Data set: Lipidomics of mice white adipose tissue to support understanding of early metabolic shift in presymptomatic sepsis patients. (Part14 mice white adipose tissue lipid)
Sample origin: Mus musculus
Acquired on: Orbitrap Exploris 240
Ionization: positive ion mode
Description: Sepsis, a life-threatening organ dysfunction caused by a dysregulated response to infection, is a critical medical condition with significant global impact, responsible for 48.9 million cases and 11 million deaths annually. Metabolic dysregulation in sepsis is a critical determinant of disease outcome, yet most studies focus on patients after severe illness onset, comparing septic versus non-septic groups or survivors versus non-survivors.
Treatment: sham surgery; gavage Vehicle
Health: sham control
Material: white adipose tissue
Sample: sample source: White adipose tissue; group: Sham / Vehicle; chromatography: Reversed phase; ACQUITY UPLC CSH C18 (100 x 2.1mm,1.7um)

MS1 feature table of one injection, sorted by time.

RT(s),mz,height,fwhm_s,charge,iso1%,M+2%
245,497.339,3.7e6,5,1,35,11
245,524.395,2.4e6,5,1,35,-
245,566.442,9.7e5,6,-,-,-
246,219.174,4.0e6,4,1,15,-
246,205.195,3.3e6,4,1,15,-
246,502.425,2.1e6,4,1,40,-
246,517.437,1.3e6,5,1,47,23
246,852.230,9.7e5,5,1,84,77
246,505.087,9.3e5,3,1,48,32
247,705.214,3.4e6,4,1,40,12
247,595.136,2.4e6,4,1,50,41
247,730.245,1.2e6,5,-,-,-
247,297.279,1.0e6,5,1,23,-
247,312.326,8.6e5,4,1,19,-
247,685.186,7.7e5,3,1,71,54
248,400.379,2.1e6,5,1,27,-
248,731.246,9.8e5,5,1,66,36
248,238.253,4.5e6,5,1,18,-
248,484.400,9.7e5,5,1,44,-
249,503.107,1.1e6,5,1,42,24
249,299.062,8.5e5,5,1,18,-
249,638.271,7.4e5,5,1,49,32
250,477.298,4.7e6,6,1,26,7
250,624.254,4.3e6,3,1,51,32
250,283.227,1.1e6,5,1,17,-
250,531.402,1.1e6,5,1,32,-
250,461.324,6.5e6,6,1,30,5
250,554.478,8.1e5,11,1,43,-
251,503.887,3.6e6,4,2,64,-
251,1006.767,9.6e5,5,1,68,-
251,822.147,9.6e5,4,1,80,66
251,209.190,3.7e6,5,1,14,-
251,403.319,1.5e6,5,-,-,-
251,424.379,1.3e6,7,1,31,-
251,421.368,1.3e6,4,1,26,-
252,401.303,2.2e6,4,1,26,-
252,642.210,1.3e6,4,1,58,46
254,417.334,4.0e6,5,1,26,-
254,433.308,1.2e6,5,1,29,15
254,690.450,9.1e5,5,1,37,-
255,440.410,3.6e6,11,1,31,-
255,636.520,9.1e5,9,1,48,-
255,405.334,2.5e6,4,1,24,-
255,400.379,2.0e6,5,1,28,-
255,428.411,1.2e6,3,1,31,-
255,685.187,1.0e6,4,1,68,55
255,730.245,9.7e5,5,1,69,56
255,456.442,8.7e5,4,1,30,-
255,442.426,8.3e5,5,1,37,-
255,421.308,7.4e5,4,1,31,-
256,567.439,3.4e6,4,1,32,6
256,255.195,1.7e6,5,1,17,-
256,618.546,1.0e6,4,1,39,-
256,562.483,9.2e5,5,1,44,-
256,383.352,9.1e5,5,1,21,-
256,590.515,8.4e5,4,1,40,-
256,758.276,7.3e5,5,1,65,48
257,447.324,2.5e6,5,1,31,8
257,622.504,8.0e5,6,1,41,-
258,468.441,6.4e6,9,1,30,5
258,239.237,6.1e6,4,1,16,-
258,353.305,1.5e6,5,1,24,-
258,566.442,1.0e6,5,-,-,-
259,452.410,1.7e6,4,1,33,-
259,580.457,2.0e6,8,1,33,-
260,780.191,3.8e6,4,1,67,55
260,403.318,3.6e6,5,1,28,-
260,412.378,3.3e6,6,1,28,-
260,836.254,1.9e6,8,1,72,61
260,398.362,1.4e6,5,1,28,-
260,295.227,9.3e5,5,1,22,-
260,419.292,8.7e5,5,1,37,-
260,425.363,8.3e5,5,1,30,-
260,548.430,7.6e5,4,-,-,-
260,576.463,7.4e5,5,1,37,-
260,423.347,7.3e5,6,-,-,-
261,513.394,1.9e6,5,1,41,-
261,553.386,1.9e6,5,1,42,-
261,582.473,1.8e6,6,1,37,-
261,670.468,1.2e6,4,1,41,-
261,726.533,1.1e6,4,1,47,-
261,808.223,1.1e6,8,1,67,50
261,727.143,9.6e5,6,1,68,58
261,638.535,7.5e5,6,1,40,-
261,822.147,1.9e6,5,1,69,54
262,207.174,1.1e6,5,1,14,-
263,526.410,6.6e6,5,1,33,7
263,790.212,1.8e6,7,1,76,59
263,730.538,1.4e6,5,1,45,-
263,554.442,1.2e6,5,1,32,-
263,531.366,1.5e6,4,1,30,-
264,381.336,6.3e6,7,1,28,-
264,479.313,3.8e6,5,1,31,8
264,500.431,1.3e6,5,1,37,-
264,503.887,1.2e6,5,2,57,-
264,533.418,9.4e5,5,1,50,-
265,486.415,3.3e6,5,1,31,6
265,445.365,2.4e6,5,1,32,-
265,514.447,1.2e6,7,1,37,-
265,734.511,1.2e6,7,1,49,-
265,519.402,8.3e5,7,1,37,-
265,239.237,4.3e6,5,1,18,-
265,407.352,2.6e6,5,1,25,-
265,667.177,1.7e6,6,1,68,48
265,283.227,1.4e6,5,1,22,-
265,423.383,1.3e6,5,-,-,-
265,531.402,1.2e6,5,1,28,-
265,730.245,9.9e5,5,1,59,-
265,480.441,7.3e5,6,1,38,-
267,492.441,5.0e6,5,1,34,7
267,451.415,1.7e6,5,-,-,-
267,680.522,7.3e5,6,1,39,-
267,371.101,5.7e6,4,1,28,18
267,520.472,5.3e6,5,1,36,7
267,429.373,5.0e6,5,1,30,-
267,464.410,3.7e6,9,1,32,-
267,469.365,2.2e6,7,1,33,-
267,445.120,2.1e6,4,1,41,28
267,506.457,1.9e6,5,1,39,-
267,491.407,1.4e6,5,1,28,-
267,485.339,1.1e6,5,1,30,23
267,580.228,7.4e5,4,1,50,34
268,598.504,4.4e6,4,1,35,8
268,547.397,2.1e6,5,1,36,-
268,299.222,2.0e6,5,1,21,-
268,776.579,1.2e6,7,1,39,18
268,720.593,9.8e5,5,1,50,26
268,584.489,7.7e5,4,1,37,-
268,542.442,5.0e6,5,1,36,-
268,570.474,1.5e6,5,1,48,-
268,496.438,1.1e6,4,1,27,-
268,636.520,1.0e6,3,1,38,-
269,822.482,2.0e6,5,1,56,22
269,468.406,1.4e6,4,1,35,-
269,542.514,9.5e5,3,1,33,-
269,829.583,8.7e5,3,1,47,-
270,412.379,2.0e6,5,1,26,-
270,422.399,1.9e6,5,1,31,-
270,417.334,1.4e6,6,-,-,-
270,211.206,5.4e6,5,1,14,-
270,363.326,3.2e6,5,1,27,-
270,225.221,2.4e6,7,1,19,-
270,445.329,2.3e6,5,1,26,-
270,780.190,1.9e6,4,-,-,-
270,774.564,1.7e6,6,1,44,-
270,496.472,1.2e6,5,1,34,-
270,207.174,9.4e5,10,1,18,-
271,519.439,3.2e6,5,1,35,6
271,257.211,2.2e6,6,1,20,-
271,495.441,1.5e6,6,-,-,-
271,440.374,1.5e6,5,1,26,-
271,511.436,9.8e5,5,1,31,-
271,482.385,9.3e5,7,1,29,-
271,423.347,7.8e5,6,1,31,-
272,533.419,2.0e6,5,1,38,16
272,666.450,5.4e6,5,1,41,16
272,580.457,4.0e6,5,1,36,-
272,587.428,1.6e6,5,1,35,10
272,221.190,9.2e5,5,-,-,-
272,972.164,7.6e5,9,1,93,101
272,544.457,7.4e5,5,1,32,-
272,736.551,7.2e5,11,1,37,-
273,582.473,5.4e6,5,1,40,9
273,517.423,4.8e6,6,1,34,-
273,515.409,4.5e6,5,1,37,-
273,555.402,4.0e6,5,1,39,11
273,751.619,3.7e6,5,1,46,15
273,295.227,2.9e6,5,1,21,-
273,201.112,2.1e6,5,1,11,-
273,585.413,1.5e6,5,1,34,-
273,376.313,1.5e6,5,2,53,-
273,664.490,1.3e6,4,1,44,-
273,571.376,1.2e6,5,1,38,-
273,692.465,9.5e5,5,1,43,-
274,595.137,4.6e6,4,1,53,39
274,477.430,4.6e6,6,1,37,-
274,407.352,1.9e6,5,1,26,-
274,414.394,1.8e6,7,-,-,-
274,786.564,1.6e6,5,1,44,13
274,512.467,1.2e6,5,1,32,-
274,470.385,1.1e6,5,-,-,-
274,365.342,8.6e5,6,1,23,-
274,417.373,7.5e5,6,1,36,-
274,397.368,2.1e6,15,1,30,-
274,435.383,2.0e6,5,1,33,-
274,642.449,9.6e5,6,1,43,-
274,640.195,7.5e5,5,-,-,-
275,452.410,7.4e5,8,-,-,-
276,585.349,7.8e5,5,1,45,-
276,554.442,4.3e6,5,1,36,8
276,445.367,1.3e6,5,1,32,-
276,658.439,9.9e5,5,1,48,-
277,552.426,2.2e6,5,1,34,-
277,666.531,1.3e6,6,1,40,-
277,734.512,1.2e6,7,1,47,-
277,732.553,9.7e5,7,1,42,-
277,467.350,8.4e5,5,1,29,-
278,688.492,1.8e6,5,1,38,-
278,671.486,1.1e6,5,1,53,-
278,431.388,5.1e6,6,1,32,6
